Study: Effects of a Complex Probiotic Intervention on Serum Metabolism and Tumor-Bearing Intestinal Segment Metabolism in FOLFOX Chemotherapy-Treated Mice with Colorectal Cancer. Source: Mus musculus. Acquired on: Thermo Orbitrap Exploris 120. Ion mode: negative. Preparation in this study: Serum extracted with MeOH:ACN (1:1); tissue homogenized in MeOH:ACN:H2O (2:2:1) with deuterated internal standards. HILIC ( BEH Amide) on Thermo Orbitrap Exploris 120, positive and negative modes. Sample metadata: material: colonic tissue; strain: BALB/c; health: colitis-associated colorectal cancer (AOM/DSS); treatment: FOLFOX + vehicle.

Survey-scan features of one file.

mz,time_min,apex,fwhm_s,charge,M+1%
205.035,4.25,4.3e5,8,-,-
235.008,4.25,2.4e5,25,-,-
96.969,4.27,1.4e6,16,-,-
482.101,4.27,8.6e5,3,1,18
117.019,4.27,5.7e5,8,-,-
297.069,4.27,4.9e5,4,-,-
132.995,4.27,3.8e5,24,-,-
161.009,4.27,1.9e5,6,-,-
504.083,4.27,1.7e5,3,-,-
313.043,4.27,1.7e5,4,-,-
247.056,4.28,6.1e5,3,-,-
341.024,4.28,5.9e5,13,1,10
262.953,4.28,4.5e5,21,-,-
229.046,4.28,3.3e5,4,-,-
332.109,4.28,3.1e5,4,-,-
281.978,4.28,1.8e5,27,-,-
426.021,4.29,1.1e6,5,1,12
287.952,4.29,7.2e5,25,-,-
281.014,4.29,4.1e5,23,1,10
289.948,4.29,3.4e5,25,-,-
366.925,4.29,3.2e5,22,-,-
196.975,4.29,2.3e5,4,-,-
338.065,4.29,2.1e5,4,-,-
448.002,4.29,1.9e5,5,-,-
329.999,4.29,1.4e5,24,-,-
282.974,4.30,6.7e5,25,-,-
274.140,4.30,4.5e5,4,-,-
290.945,4.30,1.9e5,23,-,-
340.929,4.30,1.4e5,14,-,-
232.952,4.31,7.6e5,4,-,-
244.969,4.31,4.5e5,4,-,-
310.929,4.31,4.0e5,4,-,-
322.043,4.31,3.5e5,6,-,-
214.941,4.31,3.3e5,5,-,-
310.956,4.31,2.6e5,3,-,-
176.956,4.31,2.0e5,5,-,-
254.899,4.31,1.8e5,4,-,-
110.970,4.31,1.7e5,22,-,-
274.933,4.31,1.6e5,4,1,20
258.959,4.31,1.5e5,4,-,-
198.954,4.32,1.7e5,25,-,-
405.125,4.32,1.6e5,3,-,-
289.032,4.34,1.3e6,6,1,7
318.093,4.34,2.8e5,5,-,-
154.947,4.35,1.5e5,23,-,-
549.143,4.35,1.5e5,3,-,-
289.114,4.36,1.3e6,4,1,11
311.096,4.36,3.3e5,4,-,-
189.003,4.36,3.2e5,4,-,-
271.104,4.36,1.7e5,4,-,-
610.111,4.37,2.3e5,4,-,-
217.002,4.38,8.5e5,27,-,-
640.138,4.38,4.2e5,3,1,24
368.058,4.38,1.3e5,8,-,-
446.140,4.40,1.1e6,3,-,-
447.061,4.40,6.2e5,4,1,14
463.035,4.40,1.9e5,4,-,-
469.043,4.40,1.4e5,3,-,-
480.998,4.40,1.4e5,6,-,-
294.992,4.41,1.3e6,6,1,8
372.969,4.41,4.2e5,6,1,16
293.996,4.41,3.4e5,6,-,-
191.028,4.41,2.7e5,38,-,-
87.008,4.41,2.3e5,27,-,-
545.038,4.41,1.8e5,6,-,-
319.043,4.41,1.5e5,6,-,-
349.016,4.42,8.7e5,3,1,9
541.033,4.42,4.0e5,3,-,-
685.108,4.42,3.5e5,4,1,25
343.999,4.42,3.0e5,8,-,-
191.007,4.42,2.9e5,44,-,-
258.037,4.42,2.8e5,7,-,-
336.999,4.42,2.6e5,4,-,-
370.998,4.42,2.3e5,13,-,-
281.003,4.42,1.9e5,8,-,-
557.006,4.42,1.6e5,3,-,-
660.990,4.42,1.6e5,3,-,-
322.017,4.42,1.4e5,4,-,-
378.980,4.43,1.2e6,4,1,7
394.954,4.43,4.2e5,4,-,-
184.985,4.43,3.8e5,14,-,-
416.964,4.43,3.7e5,4,-,-
639.009,4.43,3.0e5,3,-,-
498.939,4.43,2.6e5,4,-,-
514.913,4.43,1.9e5,3,-,-
736.985,4.43,1.7e5,3,-,-
320.061,4.43,1.7e5,3,-,-
617.027,4.43,1.6e5,3,-,-
415.003,4.44,1.1e6,4,1,8
476.957,4.44,9.9e5,4,1,7
310.956,4.44,4.0e5,5,-,-
492.931,4.44,3.5e5,4,-,-
366.982,4.44,3.1e5,3,-,-
358.947,4.44,3.0e5,4,-,-
191.010,4.44,2.7e5,36,-,-
662.155,4.44,2.4e5,3,-,-
596.916,4.44,2.1e5,4,-,-
612.889,4.44,1.8e5,4,-,-
429.019,4.44,1.6e5,4,-,-
451.048,4.44,1.6e5,6,-,-
694.890,4.44,1.5e5,3,-,-
496.931,4.44,1.4e5,4,-,-
312.917,4.44,1.4e5,6,-,-
523.056,4.45,6.7e5,11,1,21
574.934,4.45,5.7e5,4,-,-
454.975,4.45,5.6e5,8,1,7
347.001,4.45,3.5e5,7,-,-
254.899,4.45,3.4e5,8,1,12
590.907,4.45,2.4e5,4,-,-
314.027,4.45,1.5e5,3,-,-
672.908,4.45,1.4e5,3,-,-
252.951,4.46,5.5e5,8,-,-
252.942,4.48,4.7e5,8,-,-
209.029,4.48,4.3e5,50,-,-
326.988,4.48,1.4e5,12,-,-
379.928,4.49,1.6e5,8,-,-
275.944,4.50,2.0e5,8,-,-
256.970,4.50,1.9e5,3,-,-
275.016,4.50,1.8e5,5,-,-
212.980,4.50,1.7e5,3,-,-
259.970,4.51,6.5e5,8,-,-
651.876,4.51,3.7e5,8,-,-
335.965,4.51,3.6e5,8,-,-
258.985,4.51,2.7e5,3,-,-
574.960,4.51,2.3e5,5,-,-
373.921,4.51,2.3e5,8,-,-
308.977,4.51,1.9e5,3,-,-
575.883,4.51,1.9e5,8,-,-
596.942,4.51,1.8e5,6,-,-
792.897,4.51,1.7e5,5,-,-
219.977,4.51,1.4e5,8,-,-
498.965,4.51,1.3e5,5,-,-
237.988,4.52,1.5e6,8,-,-
357.946,4.52,7.0e5,8,-,-
198.917,4.52,5.9e5,44,-,-
158.925,4.52,5.7e5,20,-,-
455.924,4.52,4.8e5,8,-,-
390.899,4.52,4.1e5,14,-,-
553.901,4.52,3.3e5,8,-,-
672.937,4.52,3.2e5,5,-,-
694.919,4.52,3.0e5,5,-,-
471.897,4.52,2.4e5,7,-,-
673.859,4.52,2.1e5,8,-,-
629.894,4.52,2.1e5,8,-,-
749.853,4.52,2.1e5,7,-,-
569.873,4.52,1.8e5,8,-,-
770.915,4.52,1.8e5,5,-,-
689.832,4.52,1.7e5,8,-,-
591.855,4.52,1.6e5,8,-,-
477.906,4.52,1.6e5,9,-,-
667.849,4.52,1.6e5,8,-,-
222.014,4.52,1.6e5,8,-,-
412.881,4.53,1.4e6,20,-,-
428.855,4.53,5.1e5,20,-,-
531.918,4.53,4.9e5,8,-,-
433.941,4.53,4.4e5,7,-,-
296.981,4.53,2.9e5,15,-,-
197.894,4.53,2.3e5,21,-,-
526.832,4.53,2.1e5,19,-,-
178.884,4.53,1.9e5,20,-,-
314.992,4.53,1.7e5,14,-,-
555.863,4.53,1.7e5,8,-,-
98.973,4.53,1.3e5,23,-,-
98.955,4.53,1.3e5,19,-,-
554.121,4.54,2.5e5,3,1,19
400.027,4.56,3.3e5,2,-,-
731.101,4.56,2.5e5,3,-,-
633.125,4.56,2.4e5,3,-,-
667.062,4.56,2.0e5,3,-,-
709.119,4.57,1.2e6,3,1,27
305.068,4.57,1.2e6,3,2,22
165.040,4.57,3.1e5,59,-,-
807.096,4.57,2.2e5,3,-,-
829.078,4.57,1.4e5,3,-,-
510.860,4.58,3.3e5,18,-,-
610.798,4.58,1.3e5,16,-,-
512.821,4.59,3.8e5,19,-,-
414.845,4.59,2.2e5,19,-,-
561.077,4.62,2.1e5,7,-,-
519.030,4.62,2.0e5,7,-,-
513.944,4.62,1.9e5,9,-,-
855.006,4.62,1.3e5,6,-,-
475.988,4.63,1.5e6,8,1,7
280.035,4.63,1.4e6,9,1,6
168.042,4.63,9.4e5,8,1,6
378.011,4.63,8.1e5,9,1,6
595.947,4.63,4.4e5,9,-,-
693.923,4.63,3.5e5,8,-,-
671.941,4.63,2.7e5,8,-,-
757.030,4.63,1.7e5,6,-,-
463.100,4.63,1.6e5,6,-,-
709.896,4.63,1.5e5,9,-,-
362.037,4.63,1.4e5,10,-,-
573.964,4.64,7.6e5,8,-,-
659.053,4.64,1.9e5,7,-,-
415.967,4.64,1.4e5,9,-,-
497.970,4.66,4.8e5,9,-,-
399.993,4.66,3.9e5,9,-,-
791.900,4.66,1.9e5,9,-,-
611.920,4.66,1.8e5,8,-,-
